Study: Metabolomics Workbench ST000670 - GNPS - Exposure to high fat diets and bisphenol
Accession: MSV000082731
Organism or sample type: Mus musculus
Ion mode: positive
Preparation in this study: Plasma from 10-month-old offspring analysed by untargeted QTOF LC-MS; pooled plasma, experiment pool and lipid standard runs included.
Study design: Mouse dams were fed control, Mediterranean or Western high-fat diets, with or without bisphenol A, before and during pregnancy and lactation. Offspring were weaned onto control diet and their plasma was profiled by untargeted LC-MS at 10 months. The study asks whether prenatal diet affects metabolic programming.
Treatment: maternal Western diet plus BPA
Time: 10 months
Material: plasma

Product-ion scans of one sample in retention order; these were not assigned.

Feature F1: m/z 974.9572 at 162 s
mz_values <- c(637.306, 659.288, 638.310, 581.242, 654.333, 974.964, 972.484, 972.989, 660.293, 639.312)
intensity_values <- c(100, 51, 23, 21, 13, 13, 9, 8, 7, 6)

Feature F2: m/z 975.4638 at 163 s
mz_values <- c(637.306, 659.288, 638.309, 975.465, 660.290, 581.243, 654.332, 972.482, 655.334, 972.986)
intensity_values <- c(100, 79, 50, 45, 36, 17, 16, 10, 9, 9)

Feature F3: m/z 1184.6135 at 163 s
mz_values <- c(531.276, 1184.604, 637.307, 548.302, 975.465, 654.332, 397.202, 119.086, 532.279, 411.181)
intensity_values <- c(100, 40, 15, 7, 5, 5, 5, 3, 2, 2)

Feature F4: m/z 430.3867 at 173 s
mz_values <- c(430.388, 311.295, 379.282, 357.297, 339.296, 265.252, 314.223, 250.976, 379.195)
intensity_values <- c(100, 70, 65, 3, 3, 3, 2, 2, 2)

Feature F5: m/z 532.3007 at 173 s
mz_values <- c(119.085, 120.088, 133.064, 311.295, 430.389, 398.204, 264.130, 263.126, 412.184, 134.068)
intensity_values <- c(100, 40, 20, 19, 19, 16, 11, 11, 8, 8)

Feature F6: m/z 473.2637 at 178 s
mz_values <- c(468.344, 473.265, 425.308, 283.180, 466.333, 468.385, 450.345, 448.319, 468.417, 59.063)
intensity_values <- c(100, 32, 23, 21, 20, 18, 16, 14, 10, 10)

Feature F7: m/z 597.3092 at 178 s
mz_values <- c(597.310, 561.238, 59.062, 561.375, 455.134, 561.122, 562.485, 502.307, 473.145, 537.290)
intensity_values <- c(100, 67, 16, 11, 6, 3, 3, 3, 2, 2)

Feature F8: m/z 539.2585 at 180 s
mz_values <- c(496.342, 539.254, 184.073, 159.080, 175.014, 521.375, 483.200, 496.420, 231.076, 185.078)
intensity_values <- c(100, 97, 66, 47, 19, 17, 17, 13, 12, 10)

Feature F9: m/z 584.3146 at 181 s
mz_values <- c(539.255, 584.313, 531.273, 556.272, 159.079, 373.102, 357.068, 223.063, 556.184, 372.101)
intensity_values <- c(100, 38, 31, 26, 22, 13, 12, 8, 7, 7)

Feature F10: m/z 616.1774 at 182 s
mz_values <- c(616.176, 554.258, 557.165, 371.100, 355.071, 299.060, 498.153, 373.080, 554.175, 285.010)
intensity_values <- c(100, 62, 15, 8, 7, 3, 2, 2, 2, 2)

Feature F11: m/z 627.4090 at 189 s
mz_values <- c(219.174, 627.418, 400.378, 311.294, 434.399, 432.385, 567.239, 400.328, 567.442, 433.405)
intensity_values <- c(100, 69, 36, 27, 9, 6, 6, 4, 4, 4)

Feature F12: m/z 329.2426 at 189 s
mz_values <- c(329.243, 327.287, 327.076, 215.027, 152.062, 309.098, 171.135, 59.069, 175.029, 251.050)
intensity_values <- c(100, 29, 12, 4, 3, 3, 2, 2, 1, 1)

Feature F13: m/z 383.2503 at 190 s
mz_values <- c(367.281, 341.237, 359.247, 323.226)
intensity_values <- c(100, 26, 21, 3)

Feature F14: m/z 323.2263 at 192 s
mz_values <- c(302.297, 56.968)
intensity_values <- c(100, 43)

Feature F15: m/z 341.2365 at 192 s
mz_values <- c(341.236, 323.224, 59.060, 152.060, 179.014)
intensity_values <- c(100, 6, 2, 2, 1)

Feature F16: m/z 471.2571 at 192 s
mz_values <- c(471.255, 341.236, 359.246, 345.229, 327.217, 443.269, 383.249, 383.280, 401.270, 387.288)
intensity_values <- c(100, 48, 42, 30, 28, 26, 10, 9, 5, 5)

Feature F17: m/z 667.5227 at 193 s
mz_values <- c(667.517, 219.173, 597.400, 341.235, 607.496, 359.247, 327.222, 345.229, 580.366, 383.256)
intensity_values <- c(100, 25, 21, 16, 14, 10, 9, 8, 4, 4)

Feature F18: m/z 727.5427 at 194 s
mz_values <- c(719.560, 667.517, 443.266, 727.543, 607.496, 327.220, 383.250, 345.230, 341.236, 700.452)
intensity_values <- c(100, 84, 18, 8, 7, 6, 6, 5, 5, 4)

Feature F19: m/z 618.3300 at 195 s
mz_values <- c(618.331, 602.357, 616.178, 616.345, 557.167)
intensity_values <- c(100, 16, 11, 3, 2)

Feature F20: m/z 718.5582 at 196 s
mz_values <- c(618.332, 718.565, 638.425, 638.466, 602.362, 638.343, 621.313, 593.361, 616.171, 638.314)
intensity_values <- c(100, 65, 61, 8, 6, 6, 6, 6, 4, 3)

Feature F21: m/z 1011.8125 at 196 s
mz_values <- c(1011.810, 667.519, 727.542, 718.566, 618.327, 638.427, 327.224, 718.525, 727.581, 401.258)
intensity_values <- c(100, 93, 10, 10, 7, 4, 4, 3, 3, 3)

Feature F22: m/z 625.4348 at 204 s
mz_values <- c(552.403, 184.074, 625.433, 534.392)
intensity_values <- c(100, 19, 13, 10)

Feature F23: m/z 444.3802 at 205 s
mz_values <- c(436.340, 391.284, 149.022, 279.159, 59.062, 444.376, 360.242, 167.033, 427.218, 390.027)
intensity_values <- c(100, 74, 53, 23, 11, 11, 8, 6, 5, 4)

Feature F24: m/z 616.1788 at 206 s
mz_values <- c(616.175, 574.382, 515.311, 557.163, 557.453, 498.147, 574.423, 119.086, 391.283, 538.423)
intensity_values <- c(100, 43, 23, 16, 2, 2, 2, 2, 2, 1)

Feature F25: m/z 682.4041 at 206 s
mz_values <- c(637.326, 581.276, 353.186, 654.328, 525.215, 393.086)
intensity_values <- c(100, 13, 5, 3, 3, 2)

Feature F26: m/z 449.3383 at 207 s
mz_values <- c(425.324, 59.062, 449.337, 383.324, 426.812)
intensity_values <- c(100, 19, 11, 9, 3)

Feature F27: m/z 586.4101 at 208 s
mz_values <- c(578.417, 569.387, 184.072, 586.414, 560.409, 119.086, 425.319, 578.473, 533.286, 135.079)
intensity_values <- c(100, 17, 14, 9, 7, 5, 4, 3, 3, 2)

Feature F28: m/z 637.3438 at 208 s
mz_values <- c(637.337, 578.416, 581.274, 569.382, 353.188, 586.415, 525.220, 393.083, 165.028, 586.372)
intensity_values <- c(100, 23, 14, 11, 9, 8, 7, 4, 4, 3)

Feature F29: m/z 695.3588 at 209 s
mz_values <- c(695.361, 659.290, 659.323, 637.341, 59.062, 677.301, 637.303, 580.536, 659.436, 578.411)
intensity_values <- c(100, 46, 36, 10, 10, 8, 7, 3, 1, 1)

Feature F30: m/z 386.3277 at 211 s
mz_values <- c(386.332, 341.271, 369.125, 371.209, 368.270, 117.018, 327.082, 284.299, 369.299, 207.160)
intensity_values <- c(100, 21, 16, 10, 10, 7, 5, 4, 2, 2)

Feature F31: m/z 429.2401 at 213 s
mz_values <- c(413.264, 429.236, 416.375, 301.142, 279.164)
intensity_values <- c(100, 15, 12, 12, 2)

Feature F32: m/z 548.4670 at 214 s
mz_values <- c(531.273, 119.085, 279.231, 548.463, 531.434, 133.065, 251.198, 478.390, 397.201, 413.264)
intensity_values <- c(100, 55, 31, 26, 25, 18, 17, 17, 14, 11)

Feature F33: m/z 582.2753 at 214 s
mz_values <- c(531.273, 565.246, 548.466, 531.442, 279.230, 397.200, 251.200, 509.185, 478.384, 413.266)
intensity_values <- c(100, 54, 28, 26, 23, 18, 16, 16, 13, 9)

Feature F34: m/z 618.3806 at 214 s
mz_values <- c(618.379, 565.252, 531.272, 88.112, 559.165, 453.122, 509.179, 582.264, 565.230, 548.476)
intensity_values <- c(100, 52, 32, 32, 17, 12, 12, 8, 8, 7)

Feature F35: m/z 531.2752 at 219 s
mz_values <- c(531.272, 119.085, 133.064, 397.197, 438.377, 438.348, 263.128, 239.148, 243.098, 438.299)
intensity_values <- c(100, 65, 18, 9, 9, 8, 8, 7, 7, 6)

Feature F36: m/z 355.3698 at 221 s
mz_values <- c(298.312, 332.292, 324.325, 338.226, 332.195, 310.311, 223.065, 165.072, 130.940)
intensity_values <- c(100, 72, 6, 4, 4, 4, 4, 3, 3)

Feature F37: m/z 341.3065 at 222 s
mz_values <- c(219.055, 279.095, 341.302, 149.022, 195.018, 195.056, 183.039, 237.066, 177.046, 205.082)
intensity_values <- c(100, 95, 93, 74, 57, 34, 27, 24, 19, 16)

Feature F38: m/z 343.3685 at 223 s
mz_values <- c(298.311, 279.092, 341.090, 343.369, 341.308, 219.056, 233.039, 163.082, 242.102, 191.070)
intensity_values <- c(100, 17, 15, 10, 10, 9, 4, 3, 2, 2)

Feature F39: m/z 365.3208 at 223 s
mz_values <- c(365.323, 298.310, 279.090, 341.307, 323.206, 109.101, 343.195, 298.342, 341.092, 235.036)
intensity_values <- c(100, 69, 4, 3, 3, 3, 2, 2, 2, 2)

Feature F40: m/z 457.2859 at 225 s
mz_values <- c(149.023, 391.282, 436.342, 457.292, 279.158, 167.033, 401.223, 341.242, 359.256, 345.165)
intensity_values <- c(100, 92, 90, 37, 27, 21, 15, 13, 11, 11)

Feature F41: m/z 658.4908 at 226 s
mz_values <- c(658.489, 177.091, 478.386, 459.259, 598.423, 133.066, 447.289, 133.087, 478.105, 617.173)
intensity_values <- c(100, 48, 26, 7, 6, 6, 4, 2, 2, 1)

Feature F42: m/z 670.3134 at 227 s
mz_values <- c(658.488, 653.284, 658.312, 177.090, 597.218, 670.310, 617.180, 653.355, 459.257, 478.386)
intensity_values <- c(100, 67, 56, 22, 18, 10, 7, 6, 6, 6)

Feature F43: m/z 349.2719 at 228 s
mz_values <- c(349.271, 265.165, 266.111, 149.024, 307.177, 169.139, 307.151, 266.153, 262.905, 128.958)
intensity_values <- c(100, 4, 3, 2, 2, 1, 1, 1, 1, 1)

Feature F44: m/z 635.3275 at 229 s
mz_values <- c(635.327, 401.340, 579.267, 523.200, 383.327, 467.143, 219.174, 361.094, 163.111, 271.200)
intensity_values <- c(100, 43, 24, 21, 12, 8, 8, 6, 6, 5)

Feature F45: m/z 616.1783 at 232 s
mz_values <- c(616.176, 566.421, 538.424, 557.161, 184.073, 548.386, 498.149, 548.414, 614.200, 566.367)
intensity_values <- c(100, 33, 22, 17, 3, 3, 2, 2, 2, 1)

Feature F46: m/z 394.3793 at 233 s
mz_values <- c(59.062, 381.387, 381.307, 377.327, 336.328, 133.085, 152.033, 319.294, 311.173, 298.142)
intensity_values <- c(100, 42, 26, 15, 13, 9, 7, 6, 5, 5)

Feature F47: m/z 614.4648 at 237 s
mz_values <- c(614.463, 177.091, 496.377, 496.340, 415.233, 133.064, 414.269, 184.071, 555.173, 453.332)
intensity_values <- c(100, 42, 8, 6, 6, 5, 2, 2, 2, 2)

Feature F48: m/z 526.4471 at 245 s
mz_values <- c(526.442, 88.113, 484.397, 484.358, 467.316, 484.269, 439.346, 184.077, 509.408, 185.070)
intensity_values <- c(100, 48, 39, 33, 12, 10, 10, 7, 6, 6)

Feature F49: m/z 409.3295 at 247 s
mz_values <- c(149.023, 150.026, 392.287, 409.328, 167.033, 280.160, 168.036, 279.159, 57.072, 121.028)
intensity_values <- c(100, 47, 44, 23, 13, 8, 8, 3, 3, 2)

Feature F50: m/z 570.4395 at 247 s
mz_values <- c(570.436, 177.090, 392.287, 149.023, 371.208, 409.328, 150.026, 133.064, 280.165, 409.216)
intensity_values <- c(100, 88, 17, 15, 12, 10, 8, 7, 3, 2)

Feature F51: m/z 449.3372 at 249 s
mz_values <- c(413.266, 59.062, 449.339, 429.236, 301.142, 326.343, 429.295, 59.088)
intensity_values <- c(100, 92, 56, 18, 8, 4, 2, 2)

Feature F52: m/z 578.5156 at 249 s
mz_values <- c(561.483, 578.512, 543.479, 449.350, 490.385, 413.266, 525.463, 280.234, 281.238, 307.258)
intensity_values <- c(100, 50, 37, 30, 11, 10, 9, 6, 5, 5)

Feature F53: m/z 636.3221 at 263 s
mz_values <- c(619.295, 580.432, 589.282, 636.320, 562.422, 184.072, 563.228, 533.219)
intensity_values <- c(100, 79, 16, 10, 7, 6, 3, 3)

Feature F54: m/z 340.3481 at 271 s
mz_values <- c(338.342, 340.348, 321.316, 303.305, 323.321, 296.330, 305.310, 149.130, 135.115)
intensity_values <- c(100, 44, 20, 13, 6, 4, 4, 3, 2)

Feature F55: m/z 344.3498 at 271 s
mz_values <- c(344.350, 338.342, 340.347, 327.079, 321.314, 305.313, 323.322, 303.307, 323.330, 207.202)
intensity_values <- c(100, 18, 14, 7, 4, 3, 3, 3, 1, 1)

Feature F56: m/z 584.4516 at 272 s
mz_values <- c(360.324, 584.453, 559.471, 177.089, 383.327, 576.484, 383.400, 334.242, 352.250, 338.347)
intensity_values <- c(100, 83, 72, 56, 44, 31, 27, 26, 25, 20)

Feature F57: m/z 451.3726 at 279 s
mz_values <- c(451.376, 417.159, 411.386, 429.250, 393.373, 409.273, 361.100, 228.997, 429.308, 279.111)
intensity_values <- c(100, 26, 9, 8, 5, 3, 3, 2, 2, 2)

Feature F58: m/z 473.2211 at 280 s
mz_values <- c(417.160, 473.223, 147.020, 361.097, 165.031, 305.033, 229.002, 147.117, 210.992)
intensity_values <- c(100, 39, 10, 10, 7, 5, 4, 4, 3)

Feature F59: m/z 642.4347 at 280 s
mz_values <- c(625.408, 417.159, 642.437, 335.178, 119.085, 361.097, 271.206, 223.051, 305.033, 279.115)
intensity_values <- c(100, 64, 58, 44, 36, 34, 20, 19, 19, 19)

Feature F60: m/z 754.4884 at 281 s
mz_values <- c(417.159, 625.413, 754.493, 642.430, 338.342, 642.473, 643.290, 625.321, 505.354, 487.340)
intensity_values <- c(100, 52, 23, 12, 10, 10, 9, 6, 5, 4)
